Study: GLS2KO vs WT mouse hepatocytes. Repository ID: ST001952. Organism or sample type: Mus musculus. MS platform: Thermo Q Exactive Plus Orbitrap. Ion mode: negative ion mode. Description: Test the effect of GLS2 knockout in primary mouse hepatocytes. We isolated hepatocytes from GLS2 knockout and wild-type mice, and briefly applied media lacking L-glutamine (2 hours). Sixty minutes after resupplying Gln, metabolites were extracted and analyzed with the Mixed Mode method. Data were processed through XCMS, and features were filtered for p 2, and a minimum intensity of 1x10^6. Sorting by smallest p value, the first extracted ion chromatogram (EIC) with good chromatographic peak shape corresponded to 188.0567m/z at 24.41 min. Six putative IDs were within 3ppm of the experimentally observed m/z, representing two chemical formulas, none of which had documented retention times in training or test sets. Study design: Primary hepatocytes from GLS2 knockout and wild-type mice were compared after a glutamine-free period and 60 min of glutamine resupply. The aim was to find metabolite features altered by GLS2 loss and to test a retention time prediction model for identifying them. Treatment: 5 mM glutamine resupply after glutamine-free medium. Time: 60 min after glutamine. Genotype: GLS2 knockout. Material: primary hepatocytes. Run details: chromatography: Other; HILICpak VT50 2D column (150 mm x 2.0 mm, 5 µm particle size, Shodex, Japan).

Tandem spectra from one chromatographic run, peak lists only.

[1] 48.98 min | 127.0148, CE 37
126.9051 100%; 127.0493 1%

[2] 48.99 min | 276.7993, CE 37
126.9051 100%; 276.7996 85%

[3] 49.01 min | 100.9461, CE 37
84.9512 3%; 100.9462 100%

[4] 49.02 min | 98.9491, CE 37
82.9543 4%; 98.9492 100%

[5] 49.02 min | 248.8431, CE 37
98.9491 100%; 126.9050 11%; 248.8432 17%

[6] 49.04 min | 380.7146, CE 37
126.9050 100%; 380.7149 12%

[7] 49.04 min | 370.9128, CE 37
126.9051 100%

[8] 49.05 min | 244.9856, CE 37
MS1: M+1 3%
83.7243 5%; 88.1344 5%; 112.3005 6%; 123.2563 5%; 130.7936 5%; 135.1145 5%; 180.9893 100%

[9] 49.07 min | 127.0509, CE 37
126.9051 100%

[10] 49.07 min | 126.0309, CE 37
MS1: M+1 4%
54.3292 50%; 64.0712 52%; 88.0310 46%; 118.8104 47%; 126.0312 100%

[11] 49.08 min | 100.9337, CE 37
84.9512 100%

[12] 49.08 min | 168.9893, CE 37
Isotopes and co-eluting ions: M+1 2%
50.3498 7%; 55.0591 6%; 106.1550 7%; 123.5669 7%; 168.9895 100%

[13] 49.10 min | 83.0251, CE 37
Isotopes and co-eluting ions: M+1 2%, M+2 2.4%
57.6989 3%; 71.1679 14%; 76.5806 3%; 83.0251 100%

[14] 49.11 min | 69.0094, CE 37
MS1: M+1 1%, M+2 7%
51.5458 5%; 61.8008 5%; 63.3986 5%; 69.0094 100%

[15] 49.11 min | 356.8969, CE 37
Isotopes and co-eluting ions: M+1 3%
126.9051 100%

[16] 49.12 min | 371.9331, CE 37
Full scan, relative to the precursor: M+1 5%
126.9052 100%

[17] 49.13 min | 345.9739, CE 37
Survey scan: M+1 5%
98.9493 4%; 100.9462 100%; 103.4155 4%; 280.7350 4%

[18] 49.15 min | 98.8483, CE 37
82.9542 100%

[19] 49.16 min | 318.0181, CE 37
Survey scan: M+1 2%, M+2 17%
81.1441 5%; 87.5121 6%; 97.6424 5%; 98.9492 99%; 100.9462 100%; 251.6409 6%; 292.8808 6%

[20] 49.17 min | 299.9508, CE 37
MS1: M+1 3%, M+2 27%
98.9491 100%; 126.9051 14%

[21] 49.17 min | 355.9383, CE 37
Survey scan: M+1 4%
126.9051 100%

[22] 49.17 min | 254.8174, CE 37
126.9051 100%; 254.8174 11%

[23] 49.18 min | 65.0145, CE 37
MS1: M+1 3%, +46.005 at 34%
53.7449 1%; 65.0145 100%

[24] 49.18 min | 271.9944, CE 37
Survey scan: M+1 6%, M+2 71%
98.9492 100%

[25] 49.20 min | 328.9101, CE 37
98.9491 12%; 126.9051 100%

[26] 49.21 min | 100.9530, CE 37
84.9512 100%

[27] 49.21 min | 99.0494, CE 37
82.9543 100%

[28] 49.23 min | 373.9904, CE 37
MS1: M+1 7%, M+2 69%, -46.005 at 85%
98.9491 100%

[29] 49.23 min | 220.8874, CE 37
98.9491 100%

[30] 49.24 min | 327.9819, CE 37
126.9051 100%

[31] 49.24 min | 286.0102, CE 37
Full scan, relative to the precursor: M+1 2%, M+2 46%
98.9490 100%

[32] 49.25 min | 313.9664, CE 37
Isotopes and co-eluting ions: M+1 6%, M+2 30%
98.9491 100%; 126.9052 19%

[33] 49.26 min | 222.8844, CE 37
98.9491 97%; 100.9461 100%; 222.8851 9%

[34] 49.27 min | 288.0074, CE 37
98.9491 94%; 100.9461 100%; 160.8425 62%; 167.8203 4%

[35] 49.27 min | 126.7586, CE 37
126.9051 100%

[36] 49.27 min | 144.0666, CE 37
53.9226 44%; 58.0297 100%; 102.0561 96%; 102.0653 53%

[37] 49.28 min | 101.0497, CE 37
84.9512 100%

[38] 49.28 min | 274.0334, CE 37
98.9490 100%; 100.9460 64%

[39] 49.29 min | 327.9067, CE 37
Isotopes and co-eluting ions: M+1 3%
126.9050 100%

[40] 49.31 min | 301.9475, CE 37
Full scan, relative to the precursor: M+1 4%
98.9491 5%; 100.9461 100%; 126.9051 23%
